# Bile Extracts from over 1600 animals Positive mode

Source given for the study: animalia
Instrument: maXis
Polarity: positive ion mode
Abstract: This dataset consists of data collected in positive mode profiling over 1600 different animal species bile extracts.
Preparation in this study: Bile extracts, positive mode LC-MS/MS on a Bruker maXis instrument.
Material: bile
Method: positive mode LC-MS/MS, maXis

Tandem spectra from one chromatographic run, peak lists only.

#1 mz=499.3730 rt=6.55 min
m/z	Relative
95.084	14.22
97.097	4.64
121.063	10.19
124.041	17.91
125.040	4.82
133.102	9.58
147.081	10.43
149.098	5.61
153.111	4.46
160.120	6.27
165.130	5.48
174.136	5.85
175.157	5.67
177.006	4.64
184.063	7.11
201.168	8.07
209.116	5.36
247.204	15.25
291.239	9.77
294.298	11.09
294.316	13.02
312.318	5.48
315.243	7.17
327.287	19.10
339.262	4.94
355.172	6.15
359.166	8.07
359.213	10.19
365.322	6.63
443.279	5.24
464.343	6.57
478.343	4.58
496.336	4.82
497.234	13.44
497.356	77.64
499.375	100.00

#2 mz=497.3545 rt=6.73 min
m/z	Relative
95.084	3.62
98.984	17.41
100.052	7.07
108.043	3.30
111.076	3.22
112.074	8.97
121.100	4.42
131.088	4.42
140.073	4.74
142.127	3.05
155.010	38.57
156.013	6.71
161.125	4.02
173.026	10.41
173.114	3.62
173.133	3.66
175.152	4.30
181.046	3.58
187.145	5.95
195.104	3.38
201.170	3.34
202.087	7.20
215.182	3.30
233.189	3.13
241.068	7.03
262.113	6.27
269.089	3.13
327.279	4.30
329.202	3.90
351.260	3.41
355.211	4.26
371.187	6.51
397.258	4.10
481.376	3.74
495.320	12.50
497.358	100.00

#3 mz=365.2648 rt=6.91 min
m/z	Relative
107.085	3.51
117.069	3.46
131.084	5.01
132.073	3.76
133.122	3.36
144.994	3.76
156.083	3.41
161.113	3.61
180.987	4.11
187.008	3.51
187.149	8.22
195.080	3.51
213.169	4.06
233.090	3.31
239.069	3.36
243.176	3.66
257.071	3.71
283.140	5.46
298.057	3.31
299.129	9.47
306.212	4.61
319.155	6.32
321.187	4.16
363.214	4.86
363.242	10.78
363.316	4.61
365.264	100.00

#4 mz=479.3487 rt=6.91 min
m/z	Relative
95.087	51.95
105.071	69.68
107.087	48.88
109.102	35.67
119.088	46.90
133.098	51.71
135.099	39.04
139.105	84.81
145.105	53.08
147.119	37.08
149.134	42.14
159.117	46.34
161.129	93.55
171.115	38.48
175.148	49.71
177.166	63.77
187.143	56.74
193.161	44.38
197.135	42.14
201.163	46.90
203.176	42.97
205.163	36.79
215.175	52.54
219.134	37.92
219.174	56.74
220.175	45.21
227.178	56.20
245.192	75.83
246.197	41.02
269.234	35.40
278.284	40.72
308.285	43.26
310.308	36.79
424.364	36.52
439.353	42.70
479.354	100.00

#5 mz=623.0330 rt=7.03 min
m/z	Relative
204.972	3.70
269.933	4.06
289.943	7.67
290.924	7.65
291.937	4.36
292.932	3.57
309.953	4.55
311.942	3.91
323.195	4.50
329.960	6.04
331.214	6.46
331.952	14.33
333.953	4.89
351.960	8.05
353.957	8.48
373.964	4.18
391.971	5.43
393.969	20.10
395.962	5.09
413.978	17.34
414.968	4.77
415.972	13.49
416.951	4.61
455.988	23.20
457.989	5.46
475.992	23.33
477.001	3.82
477.993	37.74
478.984	4.59
494.000	3.31
540.005	93.17
540.964	4.10
541.014	14.23
558.021	30.98
621.430	3.22
623.033	100.00

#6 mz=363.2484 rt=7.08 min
m/z	Relative
109.092	11.26
122.104	5.67
147.118	13.76
174.976	5.89
175.134	5.37
176.022	4.93
203.027	5.30
209.092	4.86
209.116	16.55
210.099	5.22
252.040	4.86
259.135	4.93
268.288	6.03
271.125	5.08
293.291	11.11
299.131	5.30
313.203	5.74
317.227	5.59
335.177	6.55
361.235	7.95
361.351	6.62
363.244	100.00

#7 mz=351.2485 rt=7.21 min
m/z	Relative
106.076	3.47
119.078	3.26
120.081	3.34
135.108	5.55
159.113	4.08
161.100	3.69
161.152	3.26
177.120	4.69
185.140	3.60
190.134	3.69
215.090	3.04
220.107	3.43
221.115	100.00
222.112	5.82
235.011	5.29
243.060	3.69
249.151	8.90
255.064	3.30
257.077	7.42
278.255	4.47
303.097	5.73
307.139	4.56
308.189	3.60
308.220	7.25
309.140	11.29
310.132	3.38
310.274	7.12
323.118	3.65
325.116	4.99
325.150	6.42
326.122	4.64
327.156	20.01
328.165	7.46
329.170	3.12
349.230	5.94
349.351	16.66

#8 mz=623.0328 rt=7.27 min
m/z	Relative
125.988	3.50
248.979	3.35
269.941	4.41
289.922	3.41
289.947	5.17
290.926	4.34
291.937	4.25
292.926	5.07
329.958	6.45
331.952	11.83
333.938	5.61
343.186	8.31
349.959	6.29
351.964	9.09
352.937	4.48
353.953	4.58
361.200	3.83
371.976	3.47
393.971	27.96
413.971	13.28
415.966	14.95
416.964	3.73
455.986	20.48
457.989	5.15
475.992	24.50
477.986	42.54
478.979	4.18
539.894	5.16
540.005	90.79
541.013	10.98
557.903	3.64
558.014	35.50
559.022	3.61
621.373	3.41
621.434	8.57
623.034	100.00

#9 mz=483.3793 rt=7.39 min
m/z	Relative
109.103	1.51
121.097	0.95
132.104	0.78
145.102	0.80
150.070	1.80
157.106	0.99
175.082	1.35
184.080	1.07
190.109	0.93
191.182	0.99
204.102	0.81
219.120	1.19
234.182	0.79
239.106	0.81
245.152	0.86
255.142	0.80
259.149	0.93
262.108	0.84
265.263	1.45
276.168	0.94
308.301	1.64
310.315	1.55
331.272	1.61
342.305	1.32
355.229	1.08
409.329	1.02
453.356	1.19
463.326	0.87
464.268	0.95
464.340	1.24
465.374	2.04
466.372	1.00
480.349	4.38
481.261	1.01
481.363	20.64
483.378	100.00

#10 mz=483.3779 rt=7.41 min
m/z	Relative
95.080	2.92
107.082	3.92
121.103	1.79
151.082	1.79
161.053	1.86
163.149	1.79
164.121	1.77
171.087	1.67
185.145	2.06
204.102	1.94
215.179	2.26
219.171	2.04
225.037	1.77
229.170	1.89
243.121	1.96
255.086	1.91
257.236	1.77
262.155	1.77
271.026	1.72
302.238	2.01
310.306	3.36
331.265	1.69
339.874	1.79
341.326	1.77
345.225	1.77
399.312	4.71
400.310	1.69
411.420	1.79
431.250	1.79
464.363	1.86
466.372	1.91
467.326	2.33
480.344	12.24
481.283	4.49
481.361	42.19
483.379	100.00

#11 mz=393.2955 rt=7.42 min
m/z	Relative
95.037	3.70
95.090	3.96
109.060	4.17
129.102	4.85
133.086	5.16
133.108	4.22
135.115	5.11
143.086	6.77
149.009	4.43
153.066	3.55
161.141	3.60
170.155	4.22
172.113	7.24
175.146	7.56
177.024	3.81
183.121	3.75
209.114	18.57
221.099	6.26
225.038	4.75
237.128	3.60
237.148	3.60
263.151	4.48
264.267	5.27
275.165	3.49
297.232	3.70
308.244	3.65
325.206	11.52
326.210	5.32
327.161	3.65
334.172	5.27
337.207	5.06
351.250	7.46
391.196	7.35
391.279	26.95
391.396	4.33
393.295	100.00

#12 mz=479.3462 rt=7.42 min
m/z	Relative
105.068	5.06
109.051	3.78
111.120	3.68
119.080	4.69
121.101	6.30
123.116	4.23
132.976	3.59
133.094	4.46
135.118	10.72
145.101	4.37
151.070	5.34
152.080	4.51
154.127	4.05
159.121	3.96
161.131	6.49
162.108	4.88
163.153	4.74
189.170	7.04
203.181	3.59
205.082	3.78
205.123	6.45
206.156	3.87
215.176	8.10
245.194	5.66
249.152	3.63
255.184	3.63
308.296	4.60
315.227	3.91
367.341	4.28
417.315	4.10
459.340	4.05
461.359	5.02
462.345	7.18
477.310	5.75
477.463	4.32
479.348	100.00

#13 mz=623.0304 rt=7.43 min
m/z	Relative
287.943	3.02
289.945	7.20
290.913	5.23
291.938	6.60
309.953	4.23
311.943	3.51
325.216	3.09
331.956	11.57
333.953	3.54
351.959	11.91
352.944	3.39
353.960	3.61
391.974	4.90
393.968	19.71
395.961	3.87
413.976	10.24
414.977	3.81
415.973	13.20
416.972	3.90
455.988	22.46
457.988	7.52
475.995	20.72
476.987	3.86
477.991	36.57
478.988	4.06
540.007	100.00
541.003	9.27
558.018	29.73
559.024	4.88
621.448	9.15
623.033	90.64

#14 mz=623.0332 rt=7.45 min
m/z	Relative
125.994	4.82
269.938	5.02
287.939	5.97
289.945	9.37
290.927	6.73
309.949	4.86
327.123	6.03
329.959	6.18
331.956	13.44
333.946	7.26
349.964	3.87
351.965	9.25
353.953	5.76
373.966	6.09
393.970	29.69
395.967	5.36
413.978	16.55
415.973	11.74
455.989	27.02
457.979	3.94
475.994	26.82
477.893	3.79
477.989	47.92
478.986	6.43
494.005	3.65
539.912	6.64
540.004	100.00
541.003	11.82
558.010	26.77
559.022	5.31
621.448	10.67
623.036	89.55

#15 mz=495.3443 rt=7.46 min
m/z	Relative
109.103	89.13
121.102	36.96
123.073	44.23
133.100	34.66
135.113	32.67
145.092	35.00
149.103	31.69
149.135	58.09
155.011	100.00
161.125	53.49
163.146	59.08
169.094	38.28
175.155	62.70
189.123	34.32
201.171	35.31
203.149	34.32
204.100	32.67
219.147	33.34
227.095	32.02
245.082	37.95
311.186	40.92
327.149	43.25
327.193	40.92
381.240	32.67
381.273	56.75
382.250	33.01
395.258	48.21
427.333	33.99
437.308	31.02
463.321	71.60
464.328	50.49
465.317	49.51
492.323	46.20
493.304	72.94
493.338	56.13
493.388	44.57

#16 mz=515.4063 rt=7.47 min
m/z	Relative
107.082	4.38
109.087	2.25
110.093	2.50
161.136	3.90
173.128	2.85
174.061	2.22
174.090	2.39
181.096	3.07
193.112	2.87
193.148	2.28
194.127	5.01
231.177	2.48
232.180	2.62
261.176	3.93
262.171	2.22
273.143	2.33
276.100	2.33
325.213	2.31
395.265	2.76
397.266	4.18
397.310	8.11
436.323	3.44
437.316	2.76
439.298	5.61
439.328	6.15
440.293	3.07
455.308	3.47
457.303	3.61
481.359	3.19
495.281	2.42
497.355	5.35
498.393	2.45
512.390	7.09
512.451	4.61
513.378	19.32
515.407	100.00

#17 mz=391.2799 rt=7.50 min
m/z	Relative
135.115	4.24
143.083	4.68
149.024	6.59
172.116	5.33
185.141	4.35
190.077	4.57
209.110	27.17
210.115	6.21
227.146	4.30
229.119	4.63
237.135	8.71
238.011	4.41
249.154	4.41
264.271	5.28
267.171	5.39
268.202	4.19
283.233	4.95
291.182	4.74
304.271	4.14
307.129	7.73
325.134	10.24
325.201	4.52
327.096	4.46
327.121	6.04
327.159	10.07
329.183	7.29
333.237	7.29
347.179	9.20
349.199	4.74
349.233	9.53
367.151	4.03
375.322	4.63
389.250	14.10
389.326	5.39
389.388	5.28
391.278	100.00

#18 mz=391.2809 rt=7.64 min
m/z	Relative
121.092	5.51
123.110	5.43
145.108	5.35
147.079	9.25
157.102	5.28
159.115	6.96
183.127	5.20
201.167	6.88
209.114	12.77
225.055	5.89
226.040	5.73
237.141	22.40
253.190	6.12
263.132	5.51
268.218	5.58
276.072	5.28
305.171	7.72
311.281	6.12
312.187	7.80
321.325	17.90
327.170	6.96
347.178	7.72
349.240	28.30
349.306	5.12
351.247	37.08
362.223	5.43
375.253	6.35
389.184	7.80
389.220	6.96
389.293	7.72
391.279	100.00

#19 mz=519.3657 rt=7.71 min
m/z	Relative
95.084	2.20
109.095	3.64
113.104	1.87
121.102	2.45
123.118	2.10
129.057	2.06
140.072	3.52
148.080	2.04
159.099	2.20
162.100	2.86
173.132	2.76
176.996	2.80
184.070	3.56
187.144	1.95
203.184	2.37
211.082	2.59
219.176	2.61
253.094	2.47
298.125	2.86
299.057	4.44
327.200	2.20
459.359	3.13
479.348	4.63
481.316	3.09
481.370	4.57
483.324	3.19
483.353	3.09
500.370	1.95
501.347	17.59
502.363	7.12
503.377	1.97
516.370	3.29
516.419	2.65
517.352	6.09
517.390	5.84
519.364	100.00

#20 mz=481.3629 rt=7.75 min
m/z	Relative
95.087	0.93
147.121	0.55
159.121	0.50
164.112	0.62
463.337	1.81
464.348	1.39
478.346	0.84
479.257	0.53
479.344	2.64
481.363	100.00

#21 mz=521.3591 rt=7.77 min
m/z	Relative
95.084	3.31
105.067	3.50
119.086	3.86
121.100	2.83
134.111	3.11
137.059	2.68
159.117	3.34
163.104	4.29
165.044	2.72
167.063	3.38
173.135	3.11
184.074	5.23
203.174	2.68
204.022	2.79
219.170	6.45
235.138	3.23
240.264	2.83
247.088	2.95
249.190	2.79
267.132	3.23
305.143	4.49
306.204	2.68
333.314	3.03
335.260	2.87
347.289	3.34
423.339	2.79
461.346	3.07
463.302	3.66
481.288	2.83
481.348	4.84
490.310	4.05
518.366	5.67
519.339	7.95
519.373	4.64
519.405	3.97
521.360	100.00

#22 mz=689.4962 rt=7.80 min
m/z	Relative
121.100	1.06
141.047	0.65
161.136	0.82
167.067	0.86
173.118	0.87
184.073	0.75
219.207	0.64
235.160	0.86
287.201	0.73
317.189	0.67
319.189	0.63
325.205	0.91
327.220	2.60
338.279	0.67
349.236	1.13
353.230	4.54
354.231	1.67
361.270	1.33
381.308	0.78
391.250	1.26
393.263	0.88
409.257	9.86
410.261	1.95
411.232	0.96
411.266	0.66
419.279	0.76
425.348	0.70
531.370	0.70
548.430	0.72
642.315	0.72
671.353	0.68
686.460	2.97
686.562	0.76
687.348	1.13
687.480	9.48
689.498	100.00

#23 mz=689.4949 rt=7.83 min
m/z	Relative
147.114	1.56
162.137	1.75
184.075	2.46
197.079	1.32
204.059	1.38
227.168	1.38
246.158	1.32
255.218	1.33
256.171	1.65
301.127	1.37
303.981	1.48
327.228	2.14
335.216	3.07
336.229	1.35
348.260	1.48
349.232	1.91
353.220	4.67
361.267	2.37
365.309	1.78
377.267	1.51
391.229	1.75
406.279	1.53
407.250	2.30
409.167	1.48
409.250	9.18
410.249	3.92
555.766	1.37
561.360	2.43
657.472	1.33
685.440	1.33
686.393	2.18
686.466	10.97
687.355	1.68
687.433	7.06
687.480	17.72
689.497	100.00

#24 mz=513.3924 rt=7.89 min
m/z	Relative
95.078	3.34
119.082	3.00
120.047	2.84
122.059	3.26
125.068	3.94
168.114	3.05
176.083	2.96
184.076	4.57
196.131	4.40
205.161	3.13
220.176	4.91
225.076	3.64
229.177	3.09
247.131	5.80
249.145	5.76
285.152	3.26
293.291	4.36
322.209	4.61
372.249	3.38
379.222	4.15
399.282	2.88
407.266	3.17
454.383	4.40
471.388	7.62
481.320	3.09
481.358	5.12
483.314	3.17
494.318	3.89
510.307	3.81
510.400	4.61
511.325	9.94
511.379	28.61
513.391	100.00

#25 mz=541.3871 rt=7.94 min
m/z	Relative
107.083	2.19
135.117	1.74
138.057	1.81
140.045	1.70
140.068	3.81
162.093	1.70
167.172	1.65
201.155	1.74
203.089	1.70
213.147	1.65
225.047	1.63
242.139	2.09
257.211	1.74
259.105	1.84
277.218	2.14
278.096	1.88
287.152	1.84
297.184	2.02
313.265	1.74
325.205	2.35
355.066	1.74
425.345	2.79
479.338	1.98
481.312	3.42
481.358	5.53
482.375	3.77
502.396	1.81
507.354	2.02
523.366	1.98
526.374	1.74
538.376	1.67
538.470	2.02
538.525	2.05
539.339	4.51
539.396	8.53
541.384	100.00

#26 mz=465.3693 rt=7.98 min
m/z	Relative
97.066	4.82
107.054	6.38
109.102	4.95
111.082	5.16
113.970	5.43
121.101	6.99
144.090	4.95
146.108	5.90
157.093	6.04
157.121	6.31
164.119	4.82
177.119	7.26
187.156	4.61
219.172	6.45
241.195	4.54
284.243	4.89
308.328	5.09
314.208	5.70
364.262	5.77
381.333	4.54
397.327	10.31
401.368	4.54
421.286	5.77
425.232	6.45
425.303	19.68
425.337	40.31
426.344	11.67
463.312	10.99
463.363	9.09
465.367	100.00

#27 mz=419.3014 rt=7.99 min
m/z	Relative
116.063	6.62
122.099	5.36
137.000	4.63
146.975	4.56
147.108	4.83
149.088	4.83
160.112	4.63
234.163	4.83
237.146	36.30
238.157	6.41
333.148	5.55
339.164	4.56
377.264	9.12
416.395	5.49
419.296	100.00

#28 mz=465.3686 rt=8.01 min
m/z	Relative
121.104	3.93
139.036	3.57
145.106	3.52
149.131	5.54
165.126	3.78
173.126	6.37
177.074	3.67
187.145	6.21
191.140	3.73
191.170	3.78
198.087	3.57
203.154	4.92
209.163	3.47
216.126	4.30
233.224	3.88
237.179	4.24
296.100	5.59
301.189	4.14
326.285	3.57
369.248	3.88
375.305	3.83
409.345	3.99
418.295	4.14
425.339	8.44
463.382	7.04
465.368	100.00

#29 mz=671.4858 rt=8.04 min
m/z	Relative
119.077	2.07
159.114	2.19
169.046	2.91
171.121	2.19
184.070	5.56
195.101	2.73
233.158	2.55
239.178	3.37
241.049	3.37
241.079	3.70
245.211	2.14
260.217	2.22
298.262	2.42
311.239	2.50
319.228	5.28
329.238	2.25
356.211	2.93
357.167	2.93
357.204	4.36
364.297	2.09
375.249	3.70
377.252	2.04
377.311	2.60
436.351	5.97
438.385	2.93
611.358	2.02
615.448	2.14
638.452	3.11
656.450	2.12
668.556	2.60
669.185	2.07
669.282	2.35
669.335	2.42
669.470	12.32
669.520	4.34
671.487	100.00

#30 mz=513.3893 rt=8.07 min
m/z	Relative
177.123	5.44
207.136	7.67
208.143	25.61
223.135	3.73
225.150	4.82
240.130	9.81
250.070	3.43
259.166	4.95
261.177	5.29
267.156	4.33
275.202	7.16
276.202	4.47
293.205	4.13
313.218	11.23
319.219	4.00
343.254	11.69
345.237	100.00
346.243	21.72
347.236	4.51
361.267	17.97
362.279	3.74
413.249	3.80
413.302	31.10
414.252	4.02
414.296	8.87
427.298	4.33
455.351	7.20
481.287	6.76
481.368	54.83
482.296	3.45
482.366	17.59
495.382	29.83
496.384	10.92
510.416	3.49
511.367	9.46
513.390	31.30

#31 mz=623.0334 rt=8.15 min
m/z	Relative
125.989	5.52
204.977	5.56
287.947	4.58
288.938	5.32
289.944	5.46
290.924	8.00
292.909	4.75
294.318	4.68
309.950	4.98
329.958	7.31
331.953	12.25
349.961	4.43
351.958	7.83
352.943	5.02
353.958	7.77
354.942	7.39
373.969	5.82
393.969	30.47
395.972	5.84
413.968	16.45
415.916	4.81
415.973	16.34
416.963	5.63
455.992	19.62
457.982	11.44
475.992	19.81
477.914	4.75
477.990	41.45
478.970	5.34
539.862	5.73
540.005	95.74
540.998	8.99
558.014	26.20
582.453	6.93
621.434	8.50
623.033	100.00

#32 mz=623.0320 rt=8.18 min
m/z	Relative
125.992	7.41
139.050	8.03
165.066	6.58
287.940	6.26
289.936	12.58
290.005	4.48
324.325	4.87
331.954	10.13
333.946	6.00
349.967	4.82
351.953	8.77
352.938	5.61
353.950	6.46
354.952	4.57
373.968	5.70
387.239	6.42
393.970	24.17
395.280	14.86
395.970	5.70
413.978	16.04
415.969	14.54
455.985	26.79
475.999	22.56
477.992	53.08
478.957	10.02
540.005	100.00
541.006	15.16
558.020	31.74
559.026	4.52
607.507	7.43
619.441	4.52
620.096	5.52
620.429	7.59
621.086	8.79
621.436	10.71
623.032	77.48

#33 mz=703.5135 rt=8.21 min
m/z	Relative
149.130	1.88
158.953	0.94
184.077	5.55
187.145	1.17
207.129	1.02
217.047	0.93
223.130	0.97
226.955	1.62
266.297	1.16
282.271	1.01
318.256	1.07
337.284	1.89
341.242	0.93
349.248	0.98
351.239	1.27
367.155	1.86
367.245	16.59
368.247	4.73
369.240	1.59
393.302	2.07
395.258	0.89
423.268	10.09
424.282	2.23
425.290	1.43
531.373	2.40
532.369	1.23
533.350	0.96
581.423	1.11
674.508	1.64
700.478	1.54
700.527	1.40
700.573	2.90
701.344	1.20
701.497	5.87
701.519	5.62
703.510	100.00

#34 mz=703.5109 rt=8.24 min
m/z	Relative
109.094	0.75
159.111	0.75
184.076	3.70
201.101	0.86
209.156	0.60
244.181	0.54
277.201	0.54
315.165	0.66
329.191	0.51
337.265	1.83
339.283	0.95
359.214	0.65
367.145	0.75
367.246	10.24
368.237	2.60
376.217	0.52
393.297	1.44
394.300	0.57
410.320	0.57
421.252	0.71
423.176	0.90
423.270	5.68
424.280	1.25
531.328	0.53
531.372	0.70
603.412	1.72
633.138	0.66
674.499	0.84
689.498	0.80
699.979	0.70
700.439	0.80
700.533	0.77
701.395	1.49
701.506	5.71
701.551	4.76
703.513	100.00

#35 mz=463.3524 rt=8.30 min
m/z	Relative
95.089	2.50
121.068	2.08
142.829	2.26
145.103	2.92
156.953	2.05
161.026	2.26
164.892	1.99
173.139	1.99
177.083	2.80
181.045	2.77
199.061	2.08
207.112	2.35
228.129	2.44
238.134	2.05
335.307	2.17
423.312	4.76
447.369	2.86
460.356	4.43
460.405	2.20
461.343	4.49
461.376	4.61
461.421	2.35
463.348	100.00

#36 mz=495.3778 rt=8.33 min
m/z	Relative
114.054	1.09
135.113	0.90
149.129	1.14
165.076	1.53
183.097	2.41
189.157	0.89
190.120	1.01
200.071	0.88
202.141	0.92
208.132	2.02
214.152	1.74
218.105	1.04
219.170	2.19
227.152	1.05
238.176	1.02
249.161	0.98
253.199	1.04
266.136	1.04
268.219	1.13
295.225	1.11
355.273	1.10
381.248	1.10
419.253	1.31
439.327	2.32
440.317	0.97
452.310	0.89
463.359	1.53
465.351	1.48
492.364	1.25
493.214	1.06
495.378	100.00

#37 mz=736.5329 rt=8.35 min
m/z	Relative
135.114	1.75
153.052	2.20
164.005	2.66
184.072	15.03
200.953	1.97
217.200	2.00
264.265	2.62
282.281	4.26
300.288	1.95
304.251	2.20
305.250	2.09
313.218	1.75
339.244	2.00
351.203	1.80
357.193	2.04
391.223	2.46
407.292	1.97
413.152	1.84
413.262	4.10
436.361	2.00
438.374	3.08
482.282	1.89
554.511	3.75
555.530	3.04
575.446	2.97
575.493	2.20
576.493	2.09
599.438	2.26
607.459	1.77
733.428	2.93
733.525	14.71
734.456	5.37
734.508	7.03
734.554	8.12
734.631	2.15
736.534	100.00

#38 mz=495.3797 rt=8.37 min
m/z	Relative
105.065	2.12
135.098	1.69
139.034	1.67
151.089	1.64
158.932	1.81
159.075	1.64
160.109	1.86
165.156	1.69
183.067	1.67
183.101	2.32
208.123	2.05
234.192	2.10
238.179	1.69
240.132	1.86
270.278	1.83
272.188	1.62
295.176	1.98
295.233	2.17
296.247	1.96
415.365	2.17
439.319	1.71
463.349	2.94
476.366	1.79
479.366	1.67
492.339	1.91
492.404	3.96
493.233	1.93
493.352	4.37
493.442	2.12
495.382	100.00

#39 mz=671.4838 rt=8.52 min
m/z	Relative
319.227	0.61
320.230	0.52
333.197	0.65
335.134	0.53
335.217	13.38
336.177	0.59
336.222	2.44
337.221	2.06
337.274	2.21
338.268	0.64
357.268	2.30
377.278	0.57
391.169	0.60
391.245	6.33
392.245	1.90
393.258	3.38
531.357	1.88
532.376	0.71
557.385	1.61
571.388	0.78
668.454	0.68
669.330	0.70
669.482	2.23
671.484	100.00

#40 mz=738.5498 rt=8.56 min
m/z	Relative
184.075	0.89
484.322	1.72
512.326	0.50
577.492	0.84
671.490	1.89
672.477	1.05
735.495	0.70
738.548	100.00
